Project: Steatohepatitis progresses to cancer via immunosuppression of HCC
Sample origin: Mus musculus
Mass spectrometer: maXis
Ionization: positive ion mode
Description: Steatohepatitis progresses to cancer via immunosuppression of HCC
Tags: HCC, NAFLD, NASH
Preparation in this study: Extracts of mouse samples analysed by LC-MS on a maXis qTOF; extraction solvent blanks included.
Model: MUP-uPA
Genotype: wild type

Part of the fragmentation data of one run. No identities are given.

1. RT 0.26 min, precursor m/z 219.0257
High (above 40% of base peak):
219.0256
Mid (10-40%):
149.9927
Low (below 10%):
75.8723,82.9454,84.0835,90.9757,104.1068,129.1000,130.0845,134.0183,147.1109,150.9788,151.9541,151.9911,159.0525,177.0626,201.1181,203.0667

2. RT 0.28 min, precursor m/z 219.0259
High (above 40% of base peak):
219.0249
Mid (10-40%):
104.1046,147.1150,177.0642,201.0870
Low (below 10%):
84.0795,87.9780,115.0380,126.0529,130.0846,145.0938,148.0103,149.0157,177.0340,179.0851,202.1231,203.1046,209.1260

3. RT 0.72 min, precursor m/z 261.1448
High (above 40% of base peak):
86.0976,261.1432
Mid (10-40%):
102.0581,130.0483,130.0859,143.1201,147.0758,147.1115,148.0605,171.1102,175.1098,244.1006,246.1370,251.1434
Low (below 10%):
106.0509,129.1035,145.0633,228.1151

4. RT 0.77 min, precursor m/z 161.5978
High (above 40% of base peak):
120.0802
Mid (10-40%):
103.0572,116.0691
Low (below 10%):
84.0822,93.0690,110.0320,113.0718,114.0400,116.9893,121.0811,128.0748,130.0246,130.0751,130.0960,132.0846,153.0874,158.0115,158.0963

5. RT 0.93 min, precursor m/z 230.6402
High (above 40% of base peak):
84.0842,86.0970,120.0823,129.1039,130.0876,147.1089,158.0917,173.1281
Mid (10-40%):
102.0869,116.9854,140.0701,157.0937,173.0910,197.1228,201.0826,201.1498,207.1327,215.1523

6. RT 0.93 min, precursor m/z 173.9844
High (above 40% of base peak):
86.0964,150.9705,155.9761,173.9823
Mid (10-40%):
87.1006,111.9862,112.9859,116.0729,120.0790,130.0965,132.9571,144.0623,149.9597,158.0908
Low (below 10%):
75.0565,141.1098,143.9507,147.1113

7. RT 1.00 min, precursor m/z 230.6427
High (above 40% of base peak):
86.0981,130.0859,147.1129,157.1351
Mid (10-40%):
84.0826,87.0573,98.9743,129.1035,143.1124,155.0771,158.0930,160.1040,173.0934,186.1126,197.1267,211.9478,215.1318,220.1138

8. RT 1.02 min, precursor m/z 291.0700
High (above 40% of base peak):
159.0282,291.0667
Mid (10-40%):
86.0983,120.0674,127.0858,129.1033,157.1323,170.0611,177.0865,185.1293,272.1635,282.1200,289.1732
Low (below 10%):
106.0519,203.1064,240.7761,271.0940,273.1335

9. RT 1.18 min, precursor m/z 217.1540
High (above 40% of base peak):
217.1525
Mid (10-40%):
98.9764,129.1032,130.0522,132.1010,132.9589,142.9560,150.9662,155.9752,173.1294,173.9849,177.0081,192.9703,195.0150,201.1252
Low (below 10%):
84.0432,116.0690,199.1234

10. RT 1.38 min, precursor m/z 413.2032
High (above 40% of base peak):
187.1085,413.2000
Mid (10-40%):
199.1055
Low (below 10%):
103.0437,163.0600,181.0976,188.1115,198.1073,209.0920,212.1068,217.1189,227.1040,245.1108,258.1631,298.1447,298.1930,411.1974,411.2260

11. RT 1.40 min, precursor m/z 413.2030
High (above 40% of base peak):
187.1076,413.2007
Mid (10-40%):
199.1068,209.0913,227.1010
Low (below 10%):
84.0837,106.0593,136.0776,137.0804,156.0793,181.1005,225.0888,257.1435,339.2144,396.1837,399.0471,411.1501,411.2087

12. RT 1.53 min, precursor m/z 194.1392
High (above 40% of base peak):
86.0975,175.1183,194.1379
Mid (10-40%):
129.1020,130.0906,135.0443,158.0937,176.1197
Low (below 10%):
84.0816,104.0529,116.0748,127.0831,140.0900,153.9784,164.9825,171.9918,185.1629,192.1212

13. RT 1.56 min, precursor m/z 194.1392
High (above 40% of base peak):
86.0974,175.1204,194.1403
Mid (10-40%):
84.0826,130.0871,135.0452,147.1145,158.0907,172.1213,186.1179
Low (below 10%):
87.1002,112.0859,116.0742,129.1020,159.0912,170.0620,185.1041,185.1628

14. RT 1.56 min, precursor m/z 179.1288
High (above 40% of base peak):
86.0974,179.1286
Mid (10-40%):
129.1010,130.0858,147.1118
Low (below 10%):
80.0508,84.0832,87.0983,98.9744,99.0944,101.1082,119.0492,130.0675,144.0768,146.0157,148.1141,160.9994,172.0889

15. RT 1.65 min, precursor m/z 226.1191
High (above 40% of base peak):
120.0812
Mid (10-40%):
121.0846,175.1195,226.1191
Low (below 10%):
84.0431,86.0977,102.0561,103.0554,110.0739,116.0754,129.1114,147.1116,154.0625,158.0934,177.0042,198.1208,216.0990,217.1159

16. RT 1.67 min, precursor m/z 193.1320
High (above 40% of base peak):
86.0977,193.1311
Mid (10-40%):
175.1194
Low (below 10%):
87.1009,116.0728,117.0707,129.0475,135.0477,140.0809,142.1007,147.0636,147.1113,158.0919,164.9847,170.9812,171.9891,176.1199,186.1273

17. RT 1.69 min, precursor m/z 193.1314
High (above 40% of base peak):
86.0976,193.1317
Mid (10-40%):
84.0820,112.0879,175.1187
Low (below 10%):
87.1041,95.0945,115.0538,116.0753,128.1029,129.1006,130.0971,135.0433,136.0796,140.0805,141.0875,155.0728,158.0908

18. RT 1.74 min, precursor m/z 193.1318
High (above 40% of base peak):
86.0977,175.1189,193.1322
Low (below 10%):
87.0991,110.0697,112.0860,116.0723,120.0820,130.0977,132.1003,140.0815,156.0770,157.0993,158.0914,167.1180,170.1292,176.1230,185.1042

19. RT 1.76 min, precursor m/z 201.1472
High (above 40% of base peak):
86.0977,201.1461
Mid (10-40%):
175.1190
Low (below 10%):
84.0822,98.9725,110.0325,110.0697,116.0704,120.0792,130.0991,147.1126,156.1170,158.0943,176.1228,177.9804,192.1129,195.0168,199.1800

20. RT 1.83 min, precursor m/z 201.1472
High (above 40% of base peak):
86.0977,201.1474
Mid (10-40%):
175.1201
Low (below 10%):
84.0840,87.1011,116.0695,131.1150,132.1024,156.1132,158.0930,176.1201,180.1396,183.0756,183.1523,184.0675,195.0152,199.1575,199.1794

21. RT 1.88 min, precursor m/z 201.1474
High (above 40% of base peak):
86.0974,175.1182,201.1474
Low (below 10%):
87.1007,112.0885,115.0874,116.0709,129.1011,130.0957,140.1449,156.1125,157.1116,158.0933,176.1216,177.1190,199.1790

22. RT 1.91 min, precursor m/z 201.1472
High (above 40% of base peak):
86.0978,201.1475
Mid (10-40%):
175.1184
Low (below 10%):
84.0815,87.1008,112.0880,115.0875,116.0697,129.1015,130.0992,132.0999,156.1127,158.0929,171.1164,176.1197,179.1210,185.1015,199.1800

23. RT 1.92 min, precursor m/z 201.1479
High (above 40% of base peak):
86.0974,175.1180,201.1467
Mid (10-40%):
84.0818,120.0823,132.1008
Low (below 10%):
87.1018,113.0728,114.1031,115.0920,116.0724,121.0835,130.0939,143.1553,147.1087,156.0779,156.1139,199.1826

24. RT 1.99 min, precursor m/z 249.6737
High (above 40% of base peak):
86.0975,199.1805,227.1750
Mid (10-40%):
175.1187,200.1837
Low (below 10%):
87.1008,112.0873,115.0866,116.0713,130.0965,140.0806,147.1129,157.1079,158.0922,176.1223,185.1035,212.1391,228.1799

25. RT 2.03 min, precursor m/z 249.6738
High (above 40% of base peak):
86.0976,199.1810
Mid (10-40%):
147.1127,175.1189,227.1755
Low (below 10%):
110.0722,116.0717,120.0824,129.1014,130.0909,158.0930,176.1239,200.1841,228.1779,232.0599,242.1669,248.1005,248.1553

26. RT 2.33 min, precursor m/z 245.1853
High (above 40% of base peak):
86.0976,245.1846
Mid (10-40%):
199.1837
Low (below 10%):
84.0837,87.0993,120.0831,130.0909,130.1098,132.0989,147.1119,170.0852,173.1325,175.1204,186.1232,210.1536,227.1699,232.0983,243.1805

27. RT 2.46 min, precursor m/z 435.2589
High (above 40% of base peak):
185.1649,213.1590,329.1823
Mid (10-40%):
86.0976,199.1075,227.1029,329.6842,435.2589
Low (below 10%):
129.1037,186.1666,204.1342,214.1624,215.1384,301.1499,318.1780,330.1846,431.2623,433.2536

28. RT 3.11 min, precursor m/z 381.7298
High (above 40% of base peak):
86.0978,185.1639,213.1595,322.1886
Mid (10-40%):
120.0820,305.1581,381.7330
Low (below 10%):
116.0703,129.0990,158.0958,159.0892,175.1191,186.1701,200.1354,213.1323,214.1642,235.1067,323.1973

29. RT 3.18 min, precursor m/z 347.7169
High (above 40% of base peak):
86.0971,132.1018
Mid (10-40%):
110.0726,120.0821,138.0687,178.1356,223.1525,251.1505,282.1669,344.1690
Low (below 10%):
133.1041,157.1378,171.1100,176.1093,190.1091,203.1385,247.1441,268.1809

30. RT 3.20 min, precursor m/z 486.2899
High (above 40% of base peak):
86.0980,486.2875
Mid (10-40%):
84.0815,120.0822,129.1002,132.0819,159.0947,199.1797,200.1398,201.1241,226.1207,227.1771,228.1348,242.1535,244.1099,483.2628,484.2496,484.3152

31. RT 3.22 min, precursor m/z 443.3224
High (above 40% of base peak):
86.0980,120.0820,185.1638,213.1578,231.1699,326.2432,441.3082,443.3256
Mid (10-40%):
129.1017,136.0774,141.0680,159.0894,183.1492,186.0835,201.1170,211.1463,229.1549,245.1887

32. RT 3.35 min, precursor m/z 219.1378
High (above 40% of base peak):
219.1364
Mid (10-40%):
133.0661,149.0589,173.1457,177.0891,197.0728
Low (below 10%):
85.0865,101.0098,149.0937,161.0631,163.0712,164.0809,173.1192,191.0990,203.2302,204.0777,204.1167,209.0938

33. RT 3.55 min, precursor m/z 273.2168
High (above 40% of base peak):
86.0980,160.1336,273.2160
Low (below 10%):
87.1001,106.0671,107.0516,122.0660,134.0047,161.0299,161.1413,165.1303,173.9616,199.1771,206.1097,222.9302,237.1573,240.0996,269.0878

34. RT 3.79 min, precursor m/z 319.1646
High (above 40% of base peak):
148.0757,166.0858,194.0811,301.1548,319.1631
Mid (10-40%):
134.0604,167.0897,195.0816,259.1421,273.1595,291.1697
Low (below 10%):
132.0822,149.0779,176.0735,178.0857,196.0842,231.1498,302.1596

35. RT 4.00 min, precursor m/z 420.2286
High (above 40% of base peak):
180.1029,295.1467,420.2293
Mid (10-40%):
86.0979,120.0809,129.1042,255.0947,261.1647,294.1390,296.1495,299.1373,387.2527,401.2339,405.2678
Low (below 10%):
183.1159,351.2331,402.1840,418.2179

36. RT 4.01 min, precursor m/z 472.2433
High (above 40% of base peak):
180.1030,472.2441
Mid (10-40%):
120.0825,181.1061,303.1686,347.1617
Low (below 10%):
86.0972,129.1039,159.0892,168.0652,199.1852,211.0654,227.1742,229.1598,245.1856,305.1805,348.1606,470.2664

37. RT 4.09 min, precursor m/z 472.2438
High (above 40% of base peak):
180.1012,472.2434
Mid (10-40%):
86.0976,303.1717,347.1610
Low (below 10%):
159.0898,168.0652,181.1044,199.1790,201.1204,227.1746,229.1573,245.1826,295.2229,340.2586,345.1408,348.1612,470.2381

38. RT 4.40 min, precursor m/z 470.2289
High (above 40% of base peak):
345.1449,470.2303
Mid (10-40%):
346.1440
Low (below 10%):
145.1019,155.0805,180.1067,187.1546,211.1485,267.1122,285.1227,309.1222,409.2681,427.2163,450.2072,451.2097,467.2835,468.2607,468.2842

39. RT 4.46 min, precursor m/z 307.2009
High (above 40% of base peak):
182.1175,307.2002
Mid (10-40%):
122.0966,247.1778
Low (below 10%):
112.9601,120.0786,126.0896,131.0889,136.1140,144.0743,164.1094,180.0995,183.1196,184.1096,237.7278,248.1831,289.1923,290.1927

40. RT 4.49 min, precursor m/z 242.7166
High (above 40% of base peak):
98.9757,105.0731,106.0919,112.0752,116.0611,128.0501,136.0476,142.1162,145.0941,159.1336,197.1358,203.8812,204.1428,218.1049,230.0257,233.1255,235.1905,241.1455

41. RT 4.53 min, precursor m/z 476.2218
High (above 40% of base peak):
116.0718,214.0897,279.1293,361.1582,361.2105
Mid (10-40%):
86.0951,117.0362,120.0777,129.1044,136.0745,175.1202,186.0917,216.0914,333.1634,458.7437,459.2281,473.1793,473.2560

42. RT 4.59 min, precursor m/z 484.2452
High (above 40% of base peak):
359.1601,484.2430
Mid (10-40%):
166.0850,271.1439,303.1705,331.1651,360.1640,482.2254
Low (below 10%):
152.0724,183.1154,211.1240,213.1348,270.1373,299.1374,332.1674,369.2404,481.2701,481.3192

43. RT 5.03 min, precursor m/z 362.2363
High (above 40% of base peak):
362.2365
Mid (10-40%):
93.0692,121.1053,133.1024,147.1161,179.1802,213.1636,249.1832,257.1576,342.2886,345.1969,346.2143,360.1794
Low (below 10%):
116.0568,126.0925,151.1113,267.1855,348.2187

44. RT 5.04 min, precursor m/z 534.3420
High (above 40% of base peak):
362.2331,534.3483
Mid (10-40%):
129.1052,142.9414,201.1269,344.2202,363.2337,409.1977,447.2425,448.2545,465.2516,511.2621,531.2820,532.3137
Low (below 10%):
345.2249,433.2514,437.3394,509.3127

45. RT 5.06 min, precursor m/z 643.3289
High (above 40% of base peak):
180.1004,355.2624,373.2671,641.3071
Mid (10-40%):
86.0976,159.1235,162.0961,303.1721,335.1487,371.2322,372.1609,374.2750,485.2578,500.2153,623.3120,625.3334,640.3611,641.4028

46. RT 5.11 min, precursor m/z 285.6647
High (above 40% of base peak):
206.1140,215.1185,224.1241,233.1294,242.1346,251.1426,274.1574
Mid (10-40%):
191.1045,194.0947,199.1442,260.1454,263.1479,272.1559,283.1627
Low (below 10%):
135.1188,159.1148,182.9698,183.0966

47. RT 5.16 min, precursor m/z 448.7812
High (above 40% of base peak):
355.2624,373.2720,391.2816,401.2600,410.2581,411.2181,419.2610,428.2665,429.2283,437.2722,447.2444
Mid (10-40%):
147.1140,159.1182,279.1301,355.2165,428.7664,432.3123,437.7831

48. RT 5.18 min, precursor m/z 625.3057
High (above 40% of base peak):
625.3062
Mid (10-40%):
148.0750,168.0470,208.0422,210.0569,273.1613,275.1763,291.1695,301.0984,333.1243,335.1436,375.1364,498.2054,500.2215,623.2888
Low (below 10%):
289.1372,293.1872,501.2237

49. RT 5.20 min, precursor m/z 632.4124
High (above 40% of base peak):
355.2623,356.2660,373.2770,429.2310,445.2258,447.2451,463.2346,465.2538,481.2490,632.4069
Mid (10-40%):
129.1015,159.1218,269.1913,371.2560,374.2754,391.2824,482.2565,630.3835

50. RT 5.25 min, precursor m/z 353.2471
High (above 40% of base peak):
353.2521
Mid (10-40%):
145.1012,169.1004,185.1316,186.1363,195.1391,199.1488,201.1571,223.1462,227.1772,236.1495,245.1511,271.1695,307.2438,317.2274,333.2205,335.1885,351.1866

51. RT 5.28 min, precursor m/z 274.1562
High (above 40% of base peak):
215.1173,224.1229,232.1228,233.1357,241.1286,242.1384,250.1290,260.1456,262.1399,263.1537,272.1578
Mid (10-40%):
93.0738,113.9632,159.1165,203.0672,234.1179,245.1347,274.1567

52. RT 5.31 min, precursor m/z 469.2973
High (above 40% of base peak):
437.2728,446.2799,446.7797,447.2405
Mid (10-40%):
355.2596,373.2701,429.2300,431.2764,437.7778,448.2474,448.7834,457.7880
Low (below 10%):
411.2187,419.2637,428.2670,430.2296,438.2794,465.2491

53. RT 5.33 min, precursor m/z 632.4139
High (above 40% of base peak):
632.4144
Mid (10-40%):
355.2634,429.2311,447.2423,448.2452,465.2505,605.3969,605.8994
Low (below 10%):
187.1404,356.2629,373.2834,391.2845,411.2163,419.2619,430.2402,449.2576,466.2575,606.3963

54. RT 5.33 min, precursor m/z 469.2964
High (above 40% of base peak):
437.2744,446.2796,446.7816,447.2407
Mid (10-40%):
355.2608,411.2177,429.2303,430.2327,431.2766,437.7769,448.2454,448.7790,457.7874,465.2519
Low (below 10%):
419.2633,428.2692,428.7673,447.7846

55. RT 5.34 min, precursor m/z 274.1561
High (above 40% of base peak):
195.1390,196.1397,224.1256,256.1622,263.1483,272.1522
Mid (10-40%):
131.9741,134.0472,161.1360,182.0978,199.1502,206.1169,211.0937,233.1304,251.1446,255.1566,255.2114,263.2325

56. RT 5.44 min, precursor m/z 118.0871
High (above 40% of base peak):
118.0873
Mid (10-40%):
117.0714

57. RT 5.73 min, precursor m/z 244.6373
High (above 40% of base peak):
224.1245,233.1302,242.1355
Mid (10-40%):
81.0706,189.2151,233.0973
Low (below 10%):
107.0871,145.1047,150.0442,152.0636,170.0952,172.0741,186.1384,191.1011,202.1255,215.1219,230.9417,232.1214

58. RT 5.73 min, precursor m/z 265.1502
High (above 40% of base peak):
224.1205,233.1305,242.1342
Mid (10-40%):
81.0688,117.0736,131.0887,158.0796,171.1163,174.0474,178.1189,199.1127,203.0977,215.1190,218.8174,227.1391,234.1238,239.7635,254.1436

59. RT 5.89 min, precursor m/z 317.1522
High (above 40% of base peak):
180.1012
Mid (10-40%):
124.0754,222.0418,240.0540,300.2033,303.1704,317.1543
Low (below 10%):
120.0798,162.0892,181.1074,200.0495,203.1106,206.0470,223.0490,224.0592,298.1595,299.1938,304.1730

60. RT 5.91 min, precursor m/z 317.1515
High (above 40% of base peak):
180.1012
Mid (10-40%):
120.0830,124.0749,141.0938,145.1007,162.0934,181.1082,186.0200,200.1485,202.0668,203.1105,221.1109,240.0571,280.0803,301.1780,303.1655,315.1451
Low (below 10%):
161.1332
